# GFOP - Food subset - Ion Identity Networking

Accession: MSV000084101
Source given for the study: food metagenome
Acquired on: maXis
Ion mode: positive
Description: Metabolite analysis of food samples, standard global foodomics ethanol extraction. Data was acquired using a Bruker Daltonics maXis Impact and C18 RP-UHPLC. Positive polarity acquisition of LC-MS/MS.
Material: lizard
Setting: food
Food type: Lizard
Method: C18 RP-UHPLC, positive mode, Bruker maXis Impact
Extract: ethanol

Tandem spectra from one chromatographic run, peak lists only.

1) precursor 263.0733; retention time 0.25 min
(263.073 16)  (133.078 6)  (132.076 100)  (104.106 2)  (90.055 15)

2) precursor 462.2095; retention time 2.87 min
(462.209 100)  (446.183 10)  (445.184 19)  (421.191 11)  (420.188 31)  (390.151 11)  (389.145 59)  (328.151 10)  (300.147 9)  (287.113 11)  (286.131 7)  (280.098 7)  (274.097 9)  (273.096 40)  (269.105 17)  (257.102 31)  (256.092 16)  (255.089 46)

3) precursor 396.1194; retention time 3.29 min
(391.093 12)  (378.147 17)  (377.145 72)  (377.084 11)  (373.082 25)  (359.065 31)  (356.123 19)  (355.073 13)  (349.080 48)  (341.059 12)  (335.067 35)  (331.070 17)  (317.058 13)  (279.085 17)  (244.092 17)  (243.088 100)  (216.082 11)  (172.087 17)

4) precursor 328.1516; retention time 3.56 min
(328.152 10)  (297.111 4)  (286.131 11)  (282.092 3)  (274.101 4)  (273.097 40)  (265.085 15)  (257.098 3)  (256.090 14)  (255.086 100)  (237.088 6)  (233.059 3)  (228.073 3)  (205.068 2)  (184.087 10)

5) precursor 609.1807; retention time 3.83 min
(464.126 12)  (463.127 53)  (445.114 40)  (427.102 28)  (409.085 18)  (397.093 12)  (395.024 7)  (391.079 9)  (368.083 14)  (367.081 34)  (353.106 9)  (344.082 18)  (343.082 100)  (314.076 7)  (313.071 49)  (304.055 14)  (303.050 64)  (301.068 8)

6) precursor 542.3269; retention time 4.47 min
(542.320 4)  (539.301 7)  (500.341 9)  (499.341 32)  (498.338 100)  (421.249 7)  (230.098 7)  (187.095 5)  (186.103 22)  (185.097 81)  (127.032 32)  (126.022 6)

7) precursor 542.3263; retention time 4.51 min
(542.329 5)  (500.341 9)  (499.336 32)  (498.335 100)  (480.325 4)  (437.247 7)  (421.257 10)  (321.163 7)  (230.095 10)  (187.103 3)  (186.103 17)  (185.097 73)  (184.094 3)  (145.045 3)  (127.032 28)  (126.025 5)

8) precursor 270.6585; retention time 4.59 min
(230.094 9)  (187.107 4)  (186.105 38)  (185.097 30)  (170.094 3)  (153.012 4)  (143.027 3)  (129.028 3)  (128.034 7)  (127.032 100)  (126.024 5)  (125.018 5)  (107.086 4)  (100.021 4)  (95.090 3)  (91.054 4)  (86.007 3)  (60.083 4)

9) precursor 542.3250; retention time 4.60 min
(500.333 7)  (499.341 33)  (498.337 100)  (496.319 14)  (481.235 5)  (480.322 5)  (463.224 7)  (437.247 12)  (422.253 5)  (421.251 20)  (419.234 4)  (403.243 11)  (385.248 3)  (186.107 13)  (185.098 32)  (171.022 5)  (145.044 8)  (127.032 26)

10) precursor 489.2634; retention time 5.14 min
(489.261 16)  (386.245 4)  (302.162 4)  (293.205 6)  (285.127 14)  (261.108 5)  (205.044 6)  (204.052 12)  (203.049 100)  (203.015 9)  (198.130 4)  (182.099 12)  (175.053 7)  (157.042 4)  (125.097 6)  (100.021 30)

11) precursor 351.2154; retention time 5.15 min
(351.214 61)  (335.219 16)  (333.170 48)  (287.117 100)  (269.107 73)  (259.122 54)  (231.091 23)  (119.086 17)

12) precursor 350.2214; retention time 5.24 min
(287.116 51)  (273.103 95)  (269.103 94)  (267.090 59)  (259.122 48)  (247.084 90)  (231.088 49)  (173.135 48)  (155.107 100)  (149.134 43)  (119.085 62)  (109.099 80)  (107.041 43)

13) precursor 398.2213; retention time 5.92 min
(381.178 50)  (305.109 100)  (183.113 48)  (171.118 89)  (169.101 54)  (159.116 75)  (157.101 78)  (147.082 89)  (145.099 83)  (143.084 86)  (141.070 61)  (133.100 58)  (131.087 88)  (129.070 75)  (119.085 46)  (117.069 90)  (105.069 96)  (91.053 75)

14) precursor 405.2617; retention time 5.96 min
(405.258 19)  (403.245 100)  (333.169 4)

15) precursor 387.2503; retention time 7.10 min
(387.250 100)  (386.309 3)

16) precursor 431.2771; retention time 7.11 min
(431.276 100)  (341.305 8)  (335.189 5)  (293.087 9)  (219.116 5)  (184.074 6)  (125.002 5)

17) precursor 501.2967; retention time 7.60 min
(495.239 7)  (478.233 3)  (477.227 17)  (462.267 17)  (461.264 100)  (443.253 10)  (381.300 4)  (364.966 4)  (342.307 8)  (341.304 41)  (326.955 4)  (308.944 8)  (195.003 8)  (190.964 2)  (154.940 3)  (145.997 3)  (136.931 3)  (120.966 7)

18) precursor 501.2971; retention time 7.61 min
(496.251 2)  (495.237 8)  (478.226 2)  (477.228 11)  (462.266 14)  (461.264 100)  (444.255 4)  (443.253 13)  (381.296 4)  (342.307 7)  (341.304 46)  (308.944 7)  (270.928 2)  (246.989 3)  (195.001 9)  (164.007 3)  (146.000 3)  (120.966 7)

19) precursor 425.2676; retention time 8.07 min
(370.311 7)  (369.296 23)  (311.298 9)  (267.266 8)  (144.101 11)  (85.029 100)

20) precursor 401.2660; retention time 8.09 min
(401.264 100)  (399.304 7)  (361.206 5)  (344.199 9)  (343.193 13)  (167.024 6)  (149.014 9)  (131.000 6)

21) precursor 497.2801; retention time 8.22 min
(497.281 100)  (495.301 5)  (442.218 7)  (441.214 39)  (184.074 19)

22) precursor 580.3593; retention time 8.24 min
(578.521 3)  (577.534 4)  (519.264 5)  (475.315 3)  (409.348 6)  (408.346 18)  (397.356 4)  (396.356 28)  (395.353 100)  (377.339 3)  (321.318 12)  (173.021 13)  (155.011 15)  (149.135 3)  (109.103 3)  (106.051 5)  (98.984 6)  (88.040 7)

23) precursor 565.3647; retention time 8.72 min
(565.364 100)  (549.353 1)  (547.355 2)  (491.292 1)  (463.292 1)  (435.298 4)  (282.271 1)  (184.073 12)  (124.997 1)  (104.106 4)

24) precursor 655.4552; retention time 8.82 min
(655.454 4)  (653.438 5)  (574.252 4)  (378.232 16)  (377.231 87)  (375.207 4)  (355.231 2)  (354.235 8)  (353.232 31)  (351.226 4)  (340.290 22)  (340.246 2)  (339.286 100)  (339.217 3)  (337.281 3)

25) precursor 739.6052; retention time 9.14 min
(603.536 4)  (383.303 2)  (382.301 23)  (381.298 100)  (184.072 34)

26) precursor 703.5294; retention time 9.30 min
(703.538 4)  (603.533 4)  (579.523 4)  (578.520 24)  (577.517 44)  (576.507 9)  (575.503 26)  (574.490 9)  (339.296 3)  (314.277 4)  (313.275 8)  (265.249 5)  (239.233 4)  (185.075 12)  (184.072 100)  (183.042 7)  (155.005 3)  (95.086 5)

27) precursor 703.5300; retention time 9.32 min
(579.524 4)  (578.522 20)  (577.519 46)  (576.503 7)  (575.504 20)  (574.493 7)  (339.284 3)  (337.270 3)  (313.276 4)  (265.252 3)  (239.236 8)  (185.076 4)  (184.073 100)  (183.041 2)  (155.009 2)  (151.145 2)  (109.100 4)  (95.086 5)

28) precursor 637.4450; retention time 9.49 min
(637.443 18)  (635.416 4)  (635.146 5)  (634.148 3)  (620.290 3)  (619.435 5)  (619.293 3)  (559.269 4)  (361.226 3)  (360.223 25)  (359.218 100)  (357.207 3)  (341.207 8)  (337.227 6)  (336.226 20)  (335.219 81)  (329.243 9)  (184.074 3)

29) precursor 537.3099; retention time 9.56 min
(537.310 100)  (535.363 2)  (534.596 2)  (282.279 2)  (133.101 1)

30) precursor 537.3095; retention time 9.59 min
(537.311 100)  (534.597 9)  (282.315 5)  (184.073 5)

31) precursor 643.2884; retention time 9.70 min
(643.288 100)  (283.284 3)  (282.282 5)

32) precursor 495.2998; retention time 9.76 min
(495.300 100)  (353.302 4)

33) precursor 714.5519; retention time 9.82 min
(697.545 4)  (696.539 9)  (575.503 5)  (535.492 6)  (534.487 20)  (518.488 7)  (517.482 12)  (516.478 31)  (505.483 4)  (504.475 12)  (283.286 3)  (282.278 17)  (266.280 3)  (265.272 20)  (264.268 100)  (253.270 4)  (252.268 25)  (184.073 31)

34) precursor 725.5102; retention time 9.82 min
(725.512 44)  (723.492 32)  (722.488 11)  (604.539 14)  (603.533 50)  (602.519 15)  (601.520 42)  (600.505 38)  (599.503 57)  (598.499 10)  (597.484 24)  (596.469 10)  (578.528 12)  (577.519 24)  (339.290 12)  (184.072 100)  (167.008 11)  (148.997 82)

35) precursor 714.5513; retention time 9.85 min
(697.540 5)  (696.545 7)  (591.545 3)  (575.504 6)  (573.489 4)  (535.491 9)  (534.487 15)  (518.489 6)  (517.483 9)  (516.478 21)  (504.478 7)  (282.281 11)  (265.272 17)  (264.268 100)  (253.272 3)  (252.268 19)  (250.251 5)  (184.073 51)

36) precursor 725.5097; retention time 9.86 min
(725.512 35)  (723.490 15)  (604.536 10)  (603.533 45)  (602.516 9)  (601.517 33)  (600.504 17)  (599.504 65)  (598.490 9)  (597.485 19)  (578.525 8)  (577.524 19)  (469.270 7)  (337.270 11)  (265.252 7)  (184.073 100)  (183.041 8)  (148.997 81)

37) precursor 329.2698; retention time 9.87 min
(284.296 4)  (264.268 8)  (237.243 5)  (236.237 18)  (209.208 3)  (208.205 30)  (185.076 7)  (184.073 100)  (125.000 18)  (98.983 3)  (86.097 5)  (81.069 3)

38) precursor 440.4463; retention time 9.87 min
(440.445 10)  (438.501 4)  (423.438 35)  (423.390 3)  (422.435 100)  (405.422 4)  (404.421 21)  (393.437 4)  (392.428 6)  (378.404 3)  (109.102 3)  (97.101 3)

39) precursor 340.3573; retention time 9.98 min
(340.357 63)  (284.295 3)  (264.264 3)  (236.238 13)  (209.209 9)  (208.205 57)  (185.077 5)  (184.073 100)  (124.998 26)  (98.985 2)  (88.077 5)  (86.096 6)  (82.066 3)

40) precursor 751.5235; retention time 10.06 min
(751.527 52)  (749.502 29)  (748.494 15)  (694.518 18)  (629.553 16)  (627.529 13)  (626.514 13)  (625.521 45)  (623.503 14)  (603.536 17)  (577.513 17)  (570.525 14)  (392.291 11)  (362.272 9)  (361.273 32)  (185.073 13)  (184.073 65)  (148.996 100)

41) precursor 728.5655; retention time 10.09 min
(725.512 7)  (710.558 8)  (603.535 12)  (599.504 7)  (549.508 9)  (548.504 16)  (532.507 6)  (531.497 10)  (530.495 28)  (518.494 8)  (339.291 10)  (282.279 13)  (265.271 21)  (264.268 92)  (252.268 19)  (185.076 5)  (184.073 100)  (148.996 8)

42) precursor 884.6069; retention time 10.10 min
(884.608 100)  (881.579 1)  (750.552 1)  (697.512 1)  (696.513 1)  (627.528 1)  (341.308 1)  (306.979 1)  (283.019 1)  (184.076 3)

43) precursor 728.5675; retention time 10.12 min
(725.510 5)  (710.556 6)  (603.537 8)  (599.503 6)  (549.506 6)  (548.504 16)  (532.505 6)  (531.498 11)  (530.494 24)  (518.493 8)  (339.290 5)  (282.279 13)  (265.271 19)  (264.268 100)  (253.270 4)  (252.268 23)  (184.073 63)  (148.997 7)

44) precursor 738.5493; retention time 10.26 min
(738.549 100)  (735.550 1)  (598.487 2)  (597.485 3)  (184.073 4)

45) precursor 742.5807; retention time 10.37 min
(725.575 5)  (724.574 6)  (619.470 13)  (599.495 5)  (598.490 10)  (597.488 11)  (563.522 7)  (562.521 17)  (546.519 8)  (545.514 14)  (544.510 19)  (532.508 10)  (282.279 16)  (265.270 15)  (264.268 100)  (252.269 21)  (184.073 47)  (148.996 12)

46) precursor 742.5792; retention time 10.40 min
(621.485 5)  (620.473 13)  (619.470 30)  (603.530 12)  (599.500 8)  (598.491 18)  (597.487 26)  (562.520 12)  (545.510 9)  (544.511 19)  (465.236 6)  (282.278 14)  (265.270 14)  (264.269 44)  (252.268 9)  (185.075 6)  (184.073 100)  (148.997 37)

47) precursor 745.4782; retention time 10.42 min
(745.478 36)  (743.469 4)  (621.478 10)  (620.476 12)  (619.471 36)  (603.532 9)  (601.525 6)  (599.507 6)  (598.483 6)  (597.486 12)  (562.516 4)  (467.250 7)  (385.271 6)  (282.281 13)  (264.267 18)  (185.077 6)  (184.073 100)  (148.997 51)

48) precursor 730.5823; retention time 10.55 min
(605.551 17)  (604.538 16)  (603.535 32)  (601.516 8)  (550.522 10)  (534.524 6)  (533.517 6)  (532.509 22)  (520.510 6)  (339.289 17)  (337.273 11)  (265.271 12)  (264.270 20)  (226.216 5)  (222.220 26)  (208.205 38)  (196.203 7)  (184.073 100)

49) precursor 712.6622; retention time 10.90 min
(712.663 89)  (709.556 6)  (668.655 4)  (574.476 4)  (573.495 8)  (545.342 9)  (465.521 34)  (464.522 100)

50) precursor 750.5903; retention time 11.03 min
(750.585 100)  (627.537 3)  (625.517 4)  (605.550 4)  (208.209 2)  (148.997 6)

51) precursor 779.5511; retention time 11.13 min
(779.557 35)  (777.551 100)  (777.432 4)  (776.522 20)  (775.526 5)  (654.555 14)  (653.553 16)  (652.539 6)  (651.533 6)  (632.575 6)  (631.572 12)  (522.319 4)  (521.307 5)  (497.306 12)  (469.258 4)  (264.271 9)  (184.074 8)  (148.996 44)

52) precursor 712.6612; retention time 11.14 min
(712.661 90)  (710.547 2)  (709.556 5)  (668.672 3)  (588.502 2)  (576.500 2)  (574.493 2)  (573.485 4)  (466.517 6)  (465.523 33)  (464.519 100)

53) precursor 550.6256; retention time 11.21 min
(550.629 100)  (548.613 4)  (298.347 4)  (282.285 5)  (265.275 3)  (264.267 20)

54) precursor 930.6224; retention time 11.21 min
(930.616 100)  (928.637 6)  (861.467 4)  (824.539 2)  (766.514 2)  (763.510 5)  (762.507 5)  (719.452 2)  (707.445 3)  (649.413 4)  (533.332 2)  (475.291 3)  (417.254 2)  (87.044 3)

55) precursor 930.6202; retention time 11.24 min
(930.618 100)  (928.650 5)  (927.657 2)  (861.479 4)  (823.536 3)  (765.499 2)  (763.500 3)  (707.451 3)  (650.427 3)  (591.373 3)  (533.334 5)  (475.271 2)

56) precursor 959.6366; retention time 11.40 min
(959.635 100)  (957.687 3)  (957.141 3)  (707.476 3)  (560.501 3)  (475.283 3)  (87.046 2)

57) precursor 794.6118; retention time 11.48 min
(794.612 100)  (792.488 2)  (791.574 2)  (753.495 2)  (650.521 2)  (619.589 2)  (600.574 2)  (492.555 2)  (264.273 2)  (236.234 2)  (208.208 1)  (184.072 2)  (164.011 2)

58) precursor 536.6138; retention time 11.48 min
(536.614 100)  (533.333 4)  (520.589 5)  (408.779 4)  (282.314 8)  (282.277 8)  (270.315 4)  (265.270 4)  (264.268 13)  (208.206 6)

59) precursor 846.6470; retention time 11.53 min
(846.643 100)  (844.578 2)  (844.047 3)  (843.528 4)  (784.504 2)  (779.549 1)  (776.525 2)  (775.516 3)

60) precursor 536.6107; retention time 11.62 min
(536.614 100)  (534.599 4)  (523.529 6)  (522.522 23)  (520.583 4)  (284.296 10)  (282.320 4)  (266.282 6)  (256.259 9)  (250.252 5)

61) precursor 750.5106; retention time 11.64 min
(750.508 21)  (748.492 19)  (747.492 53)  (628.542 13)  (627.533 28)  (626.521 9)  (625.517 13)  (624.506 13)  (623.502 27)  (606.552 8)  (605.550 28)  (603.535 15)  (602.521 7)  (601.520 15)  (469.269 8)  (467.252 8)  (361.275 8)  (148.997 100)

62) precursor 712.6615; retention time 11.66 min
(712.660 92)  (709.542 3)  (668.672 3)  (574.526 4)  (466.532 5)  (465.522 41)  (464.520 100)  (464.433 2)  (462.498 2)  (377.227 2)

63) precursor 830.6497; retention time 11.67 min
(830.648 100)  (827.558 1)  (775.529 1)  (771.487 1)  (750.581 1)  (668.598 1)  (184.070 1)  (146.981 1)

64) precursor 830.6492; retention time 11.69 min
(830.648 100)  (829.079 1)  (828.562 1)  (827.548 1)  (750.583 1)  (184.071 1)

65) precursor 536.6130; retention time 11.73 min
(536.613 100)  (533.358 4)  (381.783 4)  (300.300 4)  (284.336 4)  (284.294 3)  (283.277 4)  (282.319 8)  (282.276 14)  (264.273 4)  (226.216 4)  (222.219 9)  (208.206 14)

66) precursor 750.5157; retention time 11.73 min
(750.512 14)  (748.495 20)  (747.489 39)  (685.436 9)  (627.533 29)  (625.512 14)  (624.510 10)  (623.504 24)  (606.541 8)  (605.552 28)  (603.537 11)  (601.516 15)  (551.333 5)  (469.268 8)  (467.253 5)  (167.007 9)  (148.997 100)  (87.056 6)

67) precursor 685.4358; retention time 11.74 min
(685.436 100)

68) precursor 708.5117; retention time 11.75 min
(708.503 3)  (665.459 7)  (664.459 48)  (663.454 85)  (640.503 4)  (639.496 8)  (609.397 9)  (608.396 41)  (607.392 100)  (553.337 5)  (552.333 32)  (551.329 89)  (497.272 5)  (496.271 24)  (495.266 71)  (464.520 10)  (440.205 5)  (439.205 10)

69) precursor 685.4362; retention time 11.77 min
(685.436 100)

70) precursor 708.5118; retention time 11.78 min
(708.517 4)  (665.459 7)  (664.458 45)  (663.454 86)  (640.499 2)  (639.498 4)  (609.400 10)  (608.394 44)  (607.392 98)  (553.335 8)  (552.333 39)  (551.329 100)  (497.273 4)  (496.269 25)  (495.267 78)  (464.520 4)  (440.209 3)  (439.203 12)

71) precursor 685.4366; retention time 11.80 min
(685.436 100)

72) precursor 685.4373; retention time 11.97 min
(685.437 100)  (683.444 3)  (617.496 4)  (616.500 20)  (615.498 45)

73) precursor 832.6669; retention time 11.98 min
(832.663 100)  (830.654 1)  (830.598 1)  (775.524 1)  (665.505 1)  (184.076 1)

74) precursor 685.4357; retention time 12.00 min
(685.435 100)  (683.432 5)  (617.503 3)  (616.501 16)  (615.490 26)
